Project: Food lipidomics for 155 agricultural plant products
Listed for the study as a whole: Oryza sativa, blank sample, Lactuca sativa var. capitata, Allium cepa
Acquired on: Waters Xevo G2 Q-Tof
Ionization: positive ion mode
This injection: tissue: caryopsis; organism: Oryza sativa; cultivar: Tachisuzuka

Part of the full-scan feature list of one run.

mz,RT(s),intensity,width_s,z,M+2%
262.1661,169,1.3e3,8,-,-
139.0487,170,1.2e3,6,-,-
385.3488,170,6.9e2,5,-,-
143.0695,170,6.4e2,3,-,-
304.1789,170,6.3e2,2,-,-
151.0985,170,1.0e3,5,-,-
171.1001,170,8.7e2,5,-,-
283.1586,170,8.6e2,1,-,-
288.1807,170,8.4e2,5,-,-
243.1249,170,7.5e2,5,-,-
185.1180,170,1.1e3,18,-,-
129.1036,170,9.8e2,3,-,-
256.1599,170,7.6e2,2,-,-
139.0539,171,1.1e3,2,-,-
167.1084,171,1.1e3,6,-,-
251.1866,171,8.8e2,1,-,-
269.1390,171,8.4e2,2,-,-
253.1775,171,6.4e2,3,-,-
181.1205,171,6.0e2,2,-,-
123.0818,171,1.5e3,16,-,-
241.1475,171,1.2e3,2,-,-
207.1649,171,7.7e2,6,-,-
260.1464,172,1.1e3,2,-,-
285.1688,172,1.0e3,2,-,-
244.1557,172,8.7e2,9,-,-
213.1136,172,1.3e3,14,-,-
255.1589,172,1.2e3,3,-,-
151.0984,172,8.3e2,3,-,-
193.1198,172,6.9e2,2,-,-
217.1150,172,6.5e2,2,-,-
251.1889,172,8.7e2,2,-,-
185.0822,172,7.9e2,2,-,-
274.1669,172,7.9e2,1,-,-
167.1106,172,6.8e2,3,-,-
223.0956,172,6.5e2,3,-,-
269.1358,172,6.1e2,2,-,-
188.9569,173,1.4e3,2,-,-
239.1316,173,1.1e3,9,-,-
311.2976,173,8.0e2,3,-,-
274.1702,173,7.6e2,4,-,-
156.1101,173,6.3e2,2,-,-
552.3996,173,6.4e2,2,-,-
139.0510,174,1.1e3,2,-,-
239.1285,174,6.9e2,3,-,-
129.1033,174,1.1e3,5,-,-
143.0659,174,6.2e2,4,-,-
273.1643,174,8.1e2,3,-,-
195.1033,174,6.9e2,2,-,-
255.1921,174,6.4e2,9,-,-
237.1477,174,6.0e2,7,-,-
123.1176,174,6.0e2,7,-,-
227.2021,174,1.0e3,5,-,-
109.0651,174,6.4e2,4,-,-
276.1787,174,6.2e2,4,-,-
256.1546,174,6.0e2,4,-,-
139.0489,175,1.1e3,4,-,-
226.1849,175,8.2e2,4,-,-
198.1854,175,8.1e2,3,-,-
311.2975,175,7.5e2,7,-,-
173.1328,175,1.7e3,3,-,-
226.1791,175,1.2e3,5,-,-
163.1477,175,1.0e3,3,-,-
151.0949,175,9.7e2,3,-,-
191.1445,175,7.6e2,3,-,-
271.1944,175,6.6e2,4,-,-
444.3761,176,1.7e3,4,-,-
229.2033,176,1.5e3,3,-,-
209.1542,176,1.2e3,3,-,-
424.2811,176,1.1e3,3,-,-
287.2236,176,8.3e2,4,-,-
209.1160,176,8.0e2,4,-,-
227.1979,176,8.0e2,5,-,-
153.0902,177,1.4e3,4,-,-
229.1441,177,1.2e3,24,-,-
151.1025,177,9.0e2,5,-,-
119.0885,177,6.3e2,17,-,-
223.1657,177,6.3e2,4,-,-
262.1623,178,9.4e2,8,-,-
260.1478,178,8.9e2,6,-,-
251.1843,178,8.7e2,4,-,-
121.1234,178,7.5e2,9,-,-
175.1471,178,7.5e2,5,-,-
246.1762,178,6.6e2,5,-,-
241.1454,178,6.5e2,5,-,-
199.0969,178,1.0e3,5,-,-
223.1354,178,8.2e2,9,-,-
239.1269,178,7.9e2,8,-,-
246.1685,178,7.5e2,11,-,-
271.1566,178,7.3e2,4,-,-
211.0985,178,6.6e2,4,-,-
205.0836,178,7.6e2,2,-,-
272.1514,178,7.0e2,8,-,-
195.1395,178,6.1e2,5,-,-
255.1249,178,6.1e2,8,-,-
171.1028,179,1.4e3,10,-,-
197.1179,179,1.0e3,10,-,-
193.1448,179,9.2e2,4,-,-
231.1231,179,8.3e2,3,-,-
111.0792,179,6.7e2,5,-,-
141.1241,179,7.6e2,1,-,-
